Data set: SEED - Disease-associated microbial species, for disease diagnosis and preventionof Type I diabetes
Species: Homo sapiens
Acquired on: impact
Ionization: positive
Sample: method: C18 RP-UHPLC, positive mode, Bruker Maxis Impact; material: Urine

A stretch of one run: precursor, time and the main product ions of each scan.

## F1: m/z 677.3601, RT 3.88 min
87.045 1
89.060 3
133.086 5
177.112 2
217.105 1
243.122 1
261.131 2
305.156 2
349.182 2
393.207 3
437.234 3
438.237 1
481.259 3
482.262 1
525.285 3
569.309 1
652.338 1
674.351 42
674.854 29
675.354 14
675.857 5
677.360 100

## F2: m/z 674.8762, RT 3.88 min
87.044 14
89.060 59
111.044 11
133.086 100
155.070 12
177.112 39
199.096 13
217.105 16
243.122 13
261.131 21
287.148 15
305.156 29
331.175 11
349.182 31
393.207 36
419.223 10
437.234 38
481.259 42
482.264 10
525.285 30
569.309 15
652.338 15

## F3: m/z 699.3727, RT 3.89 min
87.044 1
89.060 4
133.086 8
177.113 3
217.104 1
243.122 1
261.129 2
305.157 3
331.173 1
349.182 3
393.208 4
394.210 1
437.233 4
481.259 5
482.263 1
525.284 4
569.310 2
696.365 37
696.867 26
697.367 13
697.868 4
699.373 100

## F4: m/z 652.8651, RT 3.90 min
87.044 17
89.060 63
111.044 10
133.086 100
137.060 9
155.071 14
177.112 32
180.103 10
243.121 9
323.145 18
335.182 24
336.149 16
337.105 11
339.156 83
340.157 14
349.180 9
351.176 11
351.211 12
393.206 11
437.233 15
481.260 14
525.285 12

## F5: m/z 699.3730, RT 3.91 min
87.044 1
89.060 4
133.086 6
177.112 2
217.104 1
261.131 2
287.148 1
305.155 2
349.182 3
393.207 3
437.233 3
481.259 4
482.265 1
525.284 3
526.290 1
569.308 1
674.352 1
696.364 35
696.865 25
697.367 13
697.868 4
699.373 100

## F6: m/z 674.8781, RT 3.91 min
87.044 13
89.060 57
111.044 11
133.086 100
137.059 9
155.070 13
177.112 41
181.049 46
199.097 10
221.139 9
243.122 9
261.130 14
287.149 12
305.156 19
331.173 10
349.181 21
393.207 27
437.233 32
481.259 39
482.260 10
525.286 29
569.311 15

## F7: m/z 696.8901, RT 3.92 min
87.044 12
89.060 56
111.044 9
133.086 100
155.071 11
177.112 38
199.096 9
217.104 11
243.122 12
261.130 20
287.148 15
305.156 26
331.173 12
349.181 28
375.197 11
393.207 29
437.234 39
438.238 9
481.258 44
525.284 29
569.309 14
674.350 9

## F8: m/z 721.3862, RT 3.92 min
87.044 1
89.060 5
133.086 9
177.112 3
181.049 2
217.105 1
261.130 2
287.147 1
305.157 3
349.182 3
393.208 4
437.234 5
481.258 6
482.262 1
525.286 5
569.311 3
591.229 2
718.377 33
718.879 25
719.379 13
719.882 5
721.386 100

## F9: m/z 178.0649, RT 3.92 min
77.038 4
79.057 2
82.982 3
91.056 3
95.050 6
105.001 4
105.045 13
105.071 4
107.049 100
108.053 3
115.055 2
120.082 2
121.088 3
123.013 3
124.076 2
133.064 3
136.078 2
141.023 2
144.035 2
146.002 2
163.007 9
164.013 4

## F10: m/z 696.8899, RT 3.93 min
87.044 15
89.060 63
111.044 9
131.070 9
133.086 100
137.060 9
155.070 10
177.112 36
217.104 9
243.121 9
261.130 16
287.147 10
305.156 20
331.174 10
349.181 25
393.207 29
437.233 35
481.259 43
482.261 9
525.285 35
526.289 11
569.309 20

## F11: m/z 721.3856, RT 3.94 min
87.044 1
89.060 4
133.086 6
177.112 2
181.050 2
217.105 1
261.130 2
305.156 3
349.182 3
393.207 3
437.233 4
438.237 1
472.205 1
481.258 4
482.262 1
525.284 3
569.310 2
718.377 32
718.878 25
719.379 12
719.881 4
721.386 100

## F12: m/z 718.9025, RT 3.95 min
87.044 12
89.060 56
133.086 100
155.071 11
177.112 40
181.050 14
217.105 10
243.122 10
261.131 17
287.146 12
305.156 24
331.172 10
349.181 26
393.207 28
437.233 39
438.236 8
481.259 43
482.262 10
525.285 33
526.289 8
569.310 20
613.337 8

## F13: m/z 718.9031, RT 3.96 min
87.044 14
89.060 63
131.070 9
133.086 100
155.070 12
177.112 38
181.049 9
199.096 9
261.130 15
287.147 11
305.156 22
331.174 9
349.181 26
393.207 30
437.233 38
472.205 9
481.259 43
482.261 10
525.284 37
526.289 9
569.310 22
613.334 11

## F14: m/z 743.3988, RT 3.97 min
87.044 1
89.060 5
133.086 8
177.112 3
217.104 1
261.130 2
287.148 1
305.156 3
349.182 3
393.208 4
437.233 4
481.259 5
482.262 1
525.284 4
526.288 1
569.310 2
613.334 1
740.389 31
740.892 25
741.392 12
741.893 5
743.398 100

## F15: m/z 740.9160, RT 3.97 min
87.044 11
89.060 56
133.086 100
155.070 10
175.097 9
177.112 42
217.105 9
221.138 9
243.122 10
261.129 14
287.149 12
305.156 24
331.174 13
349.181 24
375.199 9
393.207 28
437.233 32
481.259 41
525.284 30
526.291 9
569.309 19
613.336 10

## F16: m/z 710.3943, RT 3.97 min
87.044 15
89.059 59
111.044 11
131.071 11
133.086 100
137.060 11
155.070 12
177.112 39
180.102 9
261.129 13
305.156 15
349.182 20
367.207 15
393.208 26
437.233 31
481.259 35
525.284 27
526.286 9
569.311 18
613.334 13
707.366 10
710.390 15

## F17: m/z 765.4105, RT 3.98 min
87.044 1
89.060 6
133.086 10
177.112 4
261.131 2
305.156 3
349.181 4
393.208 5
437.233 6
481.260 7
482.264 1
525.284 6
526.289 2
569.310 4
570.315 1
613.337 2
657.362 1
762.403 29
762.905 22
763.405 11
763.904 5
765.411 100

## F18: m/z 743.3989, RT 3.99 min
87.044 1
89.060 5
133.086 7
177.112 3
217.105 1
261.130 2
305.156 2
349.182 3
393.207 4
437.233 4
481.259 5
482.263 1
525.283 5
526.286 1
569.311 3
570.312 1
613.335 2
740.389 28
740.891 22
741.392 11
741.894 4
743.398 100

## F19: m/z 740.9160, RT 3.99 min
87.044 15
89.060 58
131.070 9
133.086 100
134.089 9
155.070 9
177.112 43
243.121 8
261.130 14
283.174 9
287.147 11
305.156 18
331.173 9
349.182 23
375.199 9
393.208 29
437.232 35
481.259 39
482.262 10
525.283 36
569.310 25
613.336 14

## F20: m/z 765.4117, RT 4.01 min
87.044 1
89.060 4
133.086 8
177.112 3
217.104 1
261.131 2
305.156 2
331.174 1
349.182 3
393.207 3
437.232 4
481.259 5
482.263 1
525.284 4
526.287 1
569.310 3
613.335 2
762.403 27
762.904 22
763.405 11
763.908 4
765.411 100

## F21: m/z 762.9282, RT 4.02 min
87.044 12
89.060 51
133.086 100
155.071 11
177.112 43
181.049 26
221.138 9
243.121 11
261.129 10
287.147 8
305.156 19
331.173 10
349.181 20
375.199 8
393.208 24
437.232 28
481.258 34
482.261 9
525.283 36
526.289 8
569.309 27
613.336 15

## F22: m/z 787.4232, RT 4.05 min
87.044 1
89.060 4
133.086 9
177.112 3
261.130 1
305.156 2
349.181 3
393.208 3
437.232 4
481.258 4
525.283 5
526.288 1
569.309 4
570.312 1
613.334 3
657.361 1
784.244 1
784.415 21
784.917 18
785.417 9
785.920 3
787.423 100

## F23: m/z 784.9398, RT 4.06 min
87.044 12
89.060 50
131.070 9
133.086 100
175.095 8
177.112 45
221.138 10
261.130 8
283.174 7
287.147 9
305.156 13
331.171 10
349.181 18
393.208 21
437.233 22
481.257 25
525.283 31
526.286 8
569.310 23
613.334 17
657.360 9
783.241 20

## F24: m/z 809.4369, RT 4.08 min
87.044 2
89.060 6
133.086 10
177.112 4
261.129 1
305.157 2
349.181 3
393.207 3
437.233 4
481.257 4
525.284 5
526.287 1
569.308 5
570.313 1
613.334 3
657.360 1
798.445 1
806.428 17
806.929 16
807.432 8
807.931 3
809.437 100

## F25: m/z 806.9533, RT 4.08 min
87.044 14
89.060 51
131.070 10
133.086 100
134.090 8
155.070 8
175.096 10
177.112 43
221.138 9
287.147 10
305.156 15
331.174 10
349.182 16
375.200 8
393.207 22
437.233 24
481.258 31
525.284 33
526.286 8
569.311 26
613.336 18
657.360 10

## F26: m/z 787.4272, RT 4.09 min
87.044 4
89.060 14
131.070 3
133.086 28
177.112 11
181.049 4
303.173 3
349.182 3
367.207 6
369.224 3
393.206 3
437.237 4
481.257 5
525.284 5
569.308 6
593.328 4
613.332 5
784.416 17
784.919 14
785.419 9
785.924 3
787.424 100

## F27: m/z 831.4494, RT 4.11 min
87.044 1
89.059 5
133.086 11
177.112 4
221.137 1
261.129 1
305.156 2
349.181 3
393.206 3
437.232 4
481.258 4
525.283 5
526.287 1
569.309 4
570.317 1
613.334 3
657.361 2
828.441 14
828.943 13
829.443 7
829.947 3
831.449 100

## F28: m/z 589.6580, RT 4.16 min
89.060 11
133.086 15
166.089 4
177.111 6
180.102 4
305.156 4
343.164 100
344.170 78
345.177 23
349.183 5
365.191 4
393.207 7
437.233 11
466.229 16
467.234 7
468.245 17
469.253 11
470.260 24
481.258 12
525.283 14
569.309 12
587.297 6

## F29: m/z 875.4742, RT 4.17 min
89.060 7
133.086 12
175.095 1
177.112 6
180.102 2
305.157 2
349.178 2
393.207 2
437.234 4
451.229 1
481.259 4
507.282 1
525.282 5
569.308 4
613.335 4
657.358 3
701.380 2
872.467 10
872.971 10
873.471 6
873.970 3
875.476 100

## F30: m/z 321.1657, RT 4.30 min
95.084 3
109.063 3
109.100 4
119.086 4
121.065 4
121.102 4
123.081 4
131.085 4
133.100 4
137.061 4
145.101 5
147.117 4
149.095 4
167.069 5
180.103 4
203.067 27
217.082 4
245.078 11
319.150 10
319.189 4
319.240 4
321.166 100

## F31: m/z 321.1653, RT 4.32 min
91.054 7
99.045 7
105.072 7
107.084 6
119.085 7
121.064 10
121.102 9
123.080 8
133.101 8
134.095 8
137.095 6
161.060 7
161.093 7
180.101 15
203.067 12
290.208 7
301.149 7
304.227 8
319.152 18
319.189 14
319.242 8
321.165 100

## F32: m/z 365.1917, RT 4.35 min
109.101 12
123.079 7
126.091 7
133.100 10
135.079 11
143.086 9
147.117 7
149.060 7
178.125 7
180.101 49
181.101 7
191.105 7
209.116 14
249.150 8
251.125 7
263.078 7
347.178 10
349.195 13
363.176 50
363.211 92
363.267 8
365.192 100

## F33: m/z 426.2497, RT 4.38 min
109.101 9
133.102 9
145.101 13
147.116 8
159.116 13
197.132 12
213.162 38
243.136 16
307.241 40
308.243 11
325.251 25
335.235 25
353.246 100
354.249 24
371.256 34
389.266 14
408.240 12
417.245 11
423.198 9
423.232 17
424.234 10
426.252 10

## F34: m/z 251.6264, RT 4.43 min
91.054 4
93.069 4
105.069 5
107.085 4
117.069 3
131.003 3
131.086 3
134.046 50
135.047 6
145.054 3
150.000 5
165.022 16
167.024 6
182.049 100
183.051 10
184.045 4
194.050 8
213.101 4
231.092 3
233.162 5
234.183 4
250.110 6

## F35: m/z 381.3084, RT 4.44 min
93.069 10
95.085 7
107.085 9
109.100 14
119.085 8
121.101 7
131.083 7
133.101 10
145.101 10
159.117 12
165.089 9
169.101 7
247.207 7
249.146 11
321.164 12
346.270 18
361.198 8
362.269 7
363.295 13
379.206 100
379.240 31
381.304 9

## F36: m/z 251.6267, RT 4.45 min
95.087 3
105.070 5
107.035 4
131.001 3
133.102 5
134.046 55
135.051 4
149.011 3
150.003 3
152.055 7
165.023 19
166.033 7
167.025 7
182.049 100
183.049 12
184.044 7
194.049 8
206.063 7
231.090 4
231.114 3
234.059 7
250.110 4

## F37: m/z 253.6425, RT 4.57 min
79.054 11
91.053 17
95.086 18
105.033 100
105.069 12
107.084 13
109.063 11
117.069 16
119.085 20
131.085 11
133.102 12
145.102 11
147.116 14
149.056 11
155.083 11
159.116 13
163.075 54
167.037 10
193.038 10
224.128 12
235.100 14
252.071 13

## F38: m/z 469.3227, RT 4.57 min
107.085 11
119.085 8
121.101 10
133.101 12
145.101 12
147.117 9
149.096 8
159.117 13
199.147 9
213.162 10
251.124 17
261.108 31
293.136 8
337.250 10
353.244 16
355.261 100
356.263 23
371.255 19
373.270 13
426.297 8
466.281 8
467.256 31

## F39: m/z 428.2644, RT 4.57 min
107.085 25
123.081 27
125.096 24
135.079 20
137.060 24
145.100 22
146.026 18
147.117 20
151.110 16
153.091 29
159.117 31
163.111 19
168.102 28
180.101 17
209.117 24
211.133 18
227.127 35
355.259 87
377.230 17
425.249 20
426.294 56
428.266 100

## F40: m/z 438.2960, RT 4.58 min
125.095 1
133.101 1
171.101 1
189.110 1
213.112 1
227.128 1
231.121 1
245.136 1
319.148 2
320.155 1
335.183 1
383.204 1
401.213 1
417.223 1
419.247 1
420.285 3
421.290 1
435.233 10
435.266 14
436.236 6
436.272 8
438.296 100

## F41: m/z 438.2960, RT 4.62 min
125.096 1
157.086 1
171.101 1
180.101 1
189.110 1
213.111 2
227.127 2
231.121 1
245.137 1
319.150 3
320.151 1
335.180 1
377.189 1
401.213 1
417.259 1
420.286 4
421.291 1
435.233 12
435.267 20
436.238 8
436.271 11
438.296 100

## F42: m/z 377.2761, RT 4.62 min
95.086 18
107.085 24
109.101 20
119.085 18
121.101 34
135.081 24
141.065 32
145.100 23
147.079 29
147.116 23
149.059 39
153.090 18
157.100 24
159.115 18
173.096 19
201.090 25
203.106 18
271.168 21
342.241 40
359.268 42
375.175 100
377.278 28

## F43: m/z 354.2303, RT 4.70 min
95.086 27
105.070 19
107.085 16
109.066 13
109.100 13
121.101 20
123.075 13
133.101 21
135.079 14
135.115 13
145.100 16
147.116 16
157.102 15
159.116 18
161.131 11
184.133 12
201.164 14
335.261 16
351.211 14
352.212 52
352.285 13
354.231 100

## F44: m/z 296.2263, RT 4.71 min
79.055 21
81.070 34
91.053 20
93.069 45
95.049 20
95.084 27
105.070 24
107.085 30
109.100 31
119.085 22
121.102 23
125.095 24
133.099 24
151.111 31
163.112 19
166.124 26
229.073 21
247.083 19
250.215 77
268.225 35
277.214 25
278.211 100

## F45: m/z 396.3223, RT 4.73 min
98.096 4
135.079 1
147.080 2
151.075 1
157.101 1
161.095 1
163.075 1
171.115 1
175.075 1
175.112 1
227.180 1
245.189 1
255.171 1
273.185 1
330.241 2
359.267 2
360.254 1
377.278 2
378.281 1
394.222 1
394.304 1
396.323 100

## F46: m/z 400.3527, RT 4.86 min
98.096 1
119.085 1
133.099 1
398.337 34
400.353 100

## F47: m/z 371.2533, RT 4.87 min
107.086 31
109.100 24
119.085 30
133.100 40
135.116 23
143.083 24
145.101 32
157.100 32
159.115 36
169.100 24
171.115 26
185.131 24
197.132 44
199.147 28
211.147 32
225.163 25
243.134 25
335.235 65
351.227 34
353.244 100
369.236 32
371.253 51

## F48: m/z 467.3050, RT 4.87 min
243.135 17
245.151 18
253.155 10
271.166 25
297.181 9
307.238 11
317.223 12
335.234 42
336.239 10
351.229 15
353.244 100
354.248 28
369.238 32
370.243 10
371.253 32
372.258 10
429.256 49
447.263 11
464.266 11
464.305 11
465.245 27
465.275 35

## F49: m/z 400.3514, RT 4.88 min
98.096 1
180.098 1
398.335 16
400.351 100

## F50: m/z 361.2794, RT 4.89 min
72.080 31
81.070 31
123.115 32
129.068 36
135.080 29
147.079 95
151.073 45
157.100 37
161.094 38
163.073 100
171.114 32
175.072 51
175.109 36
185.092 38
203.106 34
245.189 40
255.172 28
273.181 50
324.286 56
344.252 99
345.258 27
361.281 58

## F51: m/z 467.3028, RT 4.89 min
147.116 14
159.116 15
213.162 15
243.135 56
245.151 17
307.237 26
323.232 15
335.232 33
351.226 30
353.242 100
354.247 35
369.237 87
370.237 18
371.252 38
387.247 20
389.264 17
429.254 100
430.260 17
464.266 25
464.307 30
465.273 96
467.297 23

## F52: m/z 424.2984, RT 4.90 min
114.090 15
157.099 16
159.116 17
199.146 15
213.160 18
243.135 60
245.150 17
255.241 18
285.214 27
307.237 27
323.234 15
335.233 36
351.226 29
353.242 100
354.245 38
369.237 53
370.240 15
371.252 40
421.215 19
421.248 34
422.219 16
422.255 27

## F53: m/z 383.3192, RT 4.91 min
72.080 15
81.068 5
93.068 6
95.084 9
98.059 5
105.069 4
107.084 8
109.099 6
119.083 5
121.099 7
133.099 6
135.114 4
147.114 7
149.131 4
224.034 13
231.207 5
330.272 7
348.283 100
349.285 19
365.309 46
366.314 9
381.217 8

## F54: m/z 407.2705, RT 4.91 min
145.098 36
147.115 25
157.098 18
159.114 26
171.114 26
180.100 20
197.128 45
199.144 20
209.128 21
213.161 50
225.161 19
227.141 21
243.134 100
244.137 19
307.236 56
335.230 39
351.225 23
353.239 100
354.244 31
369.235 33
371.251 20
405.216 79

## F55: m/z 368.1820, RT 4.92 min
86.005 16
91.053 11
93.067 9
95.085 14
105.069 11
107.084 16
117.069 14
119.084 11
131.013 10
131.083 11
132.009 100
133.098 11
145.098 11
146.025 12
160.040 8
161.130 12
192.031 10
247.080 8
262.158 22
308.162 49
322.176 30
368.183 35

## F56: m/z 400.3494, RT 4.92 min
95.083 1
107.084 1
109.099 1
121.100 1
123.077 1
125.096 1
131.083 1
133.098 1
135.114 1
145.097 1
155.104 1
159.116 1
161.128 1
163.076 1
163.110 1
166.081 1
173.093 1
173.130 1
180.099 1
259.111 1
398.333 22
400.349 100

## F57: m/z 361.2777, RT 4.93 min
72.080 17
81.067 15
95.085 20
105.032 16
109.099 14
119.084 17
131.083 15
133.099 13
143.083 12
147.078 26
151.073 19
161.094 19
163.073 39
245.187 15
255.170 13
273.179 16
324.284 100
325.288 25
341.310 49
344.250 28
359.177 18
361.276 25

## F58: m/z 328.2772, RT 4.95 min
81.069 8
93.068 8
95.084 8
107.083 14
109.098 10
121.100 9
125.094 8
131.083 8
133.099 10
135.115 8
139.109 9
147.114 8
156.172 27
168.135 12
186.145 19
193.120 12
211.129 10
292.256 10
293.204 14
310.267 100
311.272 16
328.277 52

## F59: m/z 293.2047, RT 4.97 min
91.052 17
93.069 17
95.047 27
95.085 17
105.068 20
107.084 16
109.063 14
109.099 14
119.080 18
121.099 18
133.095 20
137.056 32
137.094 14
147.076 13
149.095 24
151.107 14
159.114 17
163.110 20
166.082 21
246.215 100
274.210 42
293.206 94

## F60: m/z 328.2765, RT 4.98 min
81.069 19
83.085 17
95.047 21
95.084 19
105.067 17
107.082 17
109.099 25
119.083 27
121.098 20
133.099 21
135.077 16
135.114 17
137.095 15
139.108 24
147.114 24
149.057 16
151.108 14
193.117 29
211.130 27
293.205 39
310.267 100
328.275 45
